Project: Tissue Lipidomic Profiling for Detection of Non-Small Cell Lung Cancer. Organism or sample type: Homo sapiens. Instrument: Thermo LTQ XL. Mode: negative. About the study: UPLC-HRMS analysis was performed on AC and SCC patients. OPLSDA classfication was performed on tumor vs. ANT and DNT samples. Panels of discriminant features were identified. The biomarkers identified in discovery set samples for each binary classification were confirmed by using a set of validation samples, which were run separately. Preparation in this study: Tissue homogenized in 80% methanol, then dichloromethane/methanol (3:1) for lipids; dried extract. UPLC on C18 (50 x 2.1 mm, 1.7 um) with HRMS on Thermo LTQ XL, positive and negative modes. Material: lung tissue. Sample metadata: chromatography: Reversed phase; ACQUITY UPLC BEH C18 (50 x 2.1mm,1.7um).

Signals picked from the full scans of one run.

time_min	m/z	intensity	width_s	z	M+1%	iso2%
2.15	132.0287	1.3e6	15	-	-	-
2.15	281.2479	8.6e5	10	1	23	-
2.15	265.1473	7.8e5	20	1	13	6
2.20	112.9840	2.8e6	19	-	-	-
2.22	465.3037	2.8e7	11	1	30	4
2.22	481.2982	1.3e6	8	1	31	-
2.22	118.0031	9.2e5	13	-	-	-
2.22	508.3397	8.9e5	15	1	32	7
2.24	126.9035	6.7e5	26	-	-	-
2.24	534.3556	6.3e5	13	1	29	-
2.27	133.9981	5.9e5	9	-	-	-
2.31	455.3176	6.9e5	14	1	31	5
2.33	118.0031	9.3e5	46	-	-	-
2.33	135.0298	8.1e5	147	-	-	-
2.33	133.9981	6.1e5	14	-	-	-
2.35	577.3738	1.1e6	14	1	39	9
2.45	495.3143	3.7e6	9	1	32	5
2.47	561.3787	7.7e5	17	1	36	9
2.51	446.3302	7.3e5	11	1	24	4
2.51	472.3457	7.2e5	12	1	27	-
2.60	112.9840	2.6e6	27	-	-	-
2.60	492.3452	1.1e6	15	1	28	5
2.68	509.3295	2.4e6	11	1	31	4
2.70	607.3844	6.4e5	14	1	40	9
2.70	133.9981	5.7e5	8	-	-	-
2.72	591.3897	4.0e6	14	1	37	9
2.72	206.9717	6.0e5	215	-	-	-
2.80	443.2467	1.4e6	17	1	31	10
2.82	133.9981	5.6e5	17	-	-	-
3.00	951.5751	1.1e6	13	1	65	48
3.04	509.3295	2.2e6	14	1	32	5
3.04	915.5982	8.6e5	14	1	54	21
3.04	961.6038	6.7e5	14	1	68	22
3.06	465.3034	1.4e6	13	1	30	4
3.06	493.3347	1.4e6	11	1	34	4
3.06	460.3456	9.2e5	11	1	23	-
3.06	495.3153	8.5e5	12	1	30	-
3.08	505.3316	2.4e6	11	1	38	-
3.08	133.0127	2.0e6	19	-	-	-
3.08	507.3510	9.5e5	11	1	30	-
3.08	265.1473	9.3e5	15	1	13	5
3.08	815.4859	7.9e5	19	1	50	-
3.08	139.0056	6.7e5	13	-	-	-
3.08	283.2636	6.6e5	14	1	18	-
3.10	118.0031	8.3e5	7	-	-	-
3.10	495.3017	7.6e5	13	1	36	39
3.10	595.4937	6.2e5	13	1	42	11
3.10	133.9981	5.8e5	12	-	-	-
3.10	145.9982	5.8e5	45	-	-	-
3.11	605.4053	3.3e6	13	1	41	9
3.11	490.3563	1.5e6	9	1	30	4
3.14	126.9035	8.3e5	21	-	-	-
3.19	112.9840	2.8e6	12	-	-	-
3.23	583.3764	9.5e5	11	1	38	35
3.25	536.3711	5.8e5	14	1	32	7
3.29	133.9981	5.7e5	18	-	-	-
3.31	865.5016	3.8e6	13	1	53	-
3.31	112.9840	2.8e6	21	-	-	-
3.39	791.4859	7.5e5	22	1	52	-
3.51	841.5015	2.6e6	13	1	53	-
3.51	474.3613	1.8e6	9	1	29	4
3.53	717.5180	6.3e5	14	1	49	12
3.57	636.4602	6.5e5	14	1	39	11
3.63	546.3918	7.5e5	15	1	33	6
3.63	520.3759	6.2e5	13	1	29	5
3.69	817.5018	8.7e6	15	1	52	-
3.77	381.3366	7.0e5	9	1	25	-
3.77	355.3211	5.9e5	9	1	22	-
3.82	867.5167	1.7e6	14	1	60	-
3.90	118.0030	7.2e5	8	-	-	-
3.94	446.3756	1.5e6	14	1	27	-
3.98	905.5171	1.8e6	12	1	57	-
4.02	769.5018	1.4e7	21	1	47	13
4.04	843.5166	1.5e6	38	1	55	-
4.06	763.5595	1.7e6	14	1	44	12
4.10	869.5323	1.1e6	15	1	56	-
4.14	112.9839	1.6e6	8	-	-	-
4.14	903.4617	6.5e5	12	2	87	-
4.15	848.5437	1.1e6	28	1	51	-
4.21	855.5014	5.6e5	30	1	48	-
4.23	118.0030	8.4e5	18	-	-	-
4.23	761.5439	6.2e5	14	1	41	-
4.31	898.5589	9.6e5	9	1	55	20
4.35	793.5014	9.6e6	18	1	52	-
4.35	857.5170	3.1e6	20	1	55	-
4.37	118.0030	8.7e5	11	-	-	-
4.37	133.9980	5.7e5	20	-	-	-
4.39	845.5323	2.5e6	20	1	53	-
4.41	719.5338	2.0e7	13	1	43	11
4.41	819.5171	1.4e7	21	1	52	-
4.43	767.4856	1.5e6	12	1	47	-
4.45	722.4967	5.3e6	12	1	41	10
4.51	1167.6989	2.2e6	18	1	67	25
4.53	745.5497	1.5e7	13	1	46	12
4.53	821.5311	5.3e6	18	1	45	14
4.53	720.8957	1.1e6	15	2	68	-
4.53	145.9981	6.8e5	46	-	-	-
4.57	769.5014	1.6e7	12	1	50	-
4.57	831.5013	8.4e5	35	-	-	-
4.57	719.4876	8.0e5	16	1	45	-
4.59	799.5312	1.6e6	13	-	-	-
4.60	874.5588	2.9e6	12	1	52	17
4.64	749.5153	2.0e6	18	1	28	-
4.64	118.0030	8.8e5	14	-	-	-
4.64	638.4756	6.4e5	14	-	-	-
4.66	729.1767	6.5e5	8	1	61	40
4.72	1151.7041	3.8e6	11	1	66	26
4.76	776.5343	9.8e5	11	1	20	-
4.88	231.9308	2.8e6	9	-	-	-
4.88	187.9407	1.7e6	8	-	-	-
4.88	588.4663	1.0e6	13	-	-	-
4.88	133.9980	7.3e5	10	-	-	-
4.88	126.9033	6.2e5	3	-	-	-
4.90	745.5016	1.8e8	11	1	46	11
4.90	793.5011	8.4e7	10	1	48	-
4.90	851.5623	6.5e6	15	1	30	10
4.90	871.5481	5.1e6	10	1	54	-
4.90	845.5319	3.8e6	14	1	56	-
4.90	778.5138	3.1e6	14	1	37	14
4.90	767.4866	1.9e6	14	-	-	-
4.90	869.5309	1.6e6	14	1	67	-
4.90	818.5045	7.2e5	15	-	-	-
4.90	844.5189	6.5e5	7	-	-	-
4.91	771.5175	4.5e8	10	1	46	12
4.91	795.5161	5.3e7	14	1	51	-
4.91	819.5167	3.0e7	10	1	55	-
4.91	847.5482	4.5e6	17	1	53	15
4.91	781.4851	3.1e6	10	-	-	-
4.91	731.4851	1.9e6	11	-	-	-
4.91	383.3524	1.8e6	8	1	26	-
4.91	855.5002	1.1e6	11	-	-	-
4.91	192.8811	1.0e6	11	-	-	-
4.93	881.5169	7.1e7	9	1	52	-
4.93	821.5321	4.9e7	16	1	52	17
4.93	743.4854	1.3e7	10	1	50	-
4.93	907.5321	1.1e7	10	1	65	-
4.93	786.5067	5.5e6	7	1	73	18
4.93	757.5021	4.5e6	10	1	50	-
4.93	133.0129	1.4e6	14	-	-	-
4.93	933.5475	1.3e6	10	1	46	-
4.93	905.5152	9.5e5	14	1	79	-
4.93	146.0447	8.0e5	7	-	-	-
4.93	756.4812	6.7e5	14	-	-	-
4.93	132.0290	6.2e5	11	-	-	-
4.95	797.5319	4.9e7	17	1	44	14
4.95	807.5009	4.2e7	10	1	47	14
4.95	850.5587	1.2e7	15	-	-	-
4.95	806.4957	9.8e6	8	-	-	-
4.95	800.5433	9.5e6	15	1	49	14
4.95	832.5109	7.9e6	9	-	-	-
4.95	824.5433	7.1e6	13	1	43	-
4.95	736.4906	5.7e6	6	1	36	14
4.95	831.5004	5.3e6	9	-	-	-
4.95	717.4705	2.7e6	9	1	41	-
4.95	710.4751	2.0e6	6	-	-	-
4.95	817.5009	1.8e6	8	-	-	-
4.95	706.4670	1.7e6	6	-	-	-
4.95	843.5159	1.2e6	13	-	-	-
4.95	768.4894	1.1e6	9	-	-	-
4.95	771.4228	9.8e5	14	-	-	-
4.95	901.5419	7.9e5	11	1	66	-
4.95	784.5213	6.2e5	8	-	-	-
4.97	857.5179	5.9e8	9	1	50	15
4.97	732.4834	1.7e6	17	-	-	-
4.97	214.3812	1.4e6	9	-	-	-
4.97	690.5066	8.6e5	16	-	-	-
4.97	139.0056	6.5e5	17	-	-	-
4.97	705.4704	5.7e5	15	-	-	-
4.99	887.5444	2.6e6	10	-	-	-
4.99	858.4503	1.4e6	10	-	-	-
4.99	733.5020	1.3e6	16	-	-	-
4.99	214.6319	8.2e5	8	-	-	-
4.99	856.5039	6.4e5	13	-	-	-
4.99	136.9979	6.0e5	9	-	-	-
5.01	733.5485	7.2e6	9	1	44	16
5.05	883.5332	3.0e8	10	1	53	16
5.05	693.4700	3.8e7	9	1	37	10
5.05	126.9036	1.0e6	14	-	-	-
5.05	265.1476	8.2e5	19	-	-	-
5.05	157.9982	7.9e5	27	-	-	-
5.05	133.9981	7.8e5	25	-	-	-
5.05	220.8849	7.7e5	10	-	-	-
5.05	895.5347	6.2e5	10	-	-	-
5.05	135.0285	5.9e5	8	-	-	-
5.07	782.4957	1.0e7	11	1	39	10
5.07	909.5478	7.6e6	18	1	52	14
5.07	759.5161	2.7e6	16	1	53	-
5.07	873.5619	2.6e6	11	-	-	-
5.09	148.9978	7.8e5	55	-	-	-
5.11	149.9930	3.6e6	61	-	-	-
5.11	145.9982	1.2e6	32	-	-	-
5.11	126.9689	8.7e5	22	-	-	-
5.12	118.0031	1.8e6	34	-	-	-
5.14	833.5174	6.4e7	14	1	49	14
5.14	719.4858	3.2e7	9	1	41	11
5.14	826.5589	1.2e7	18	1	48	15
5.16	769.5013	6.1e7	9	1	49	-
5.16	785.5325	6.6e5	10	1	41	-
5.18	191.0185	2.0e6	27	-	-	-
5.18	121.0028	6.5e5	49	-	-	-
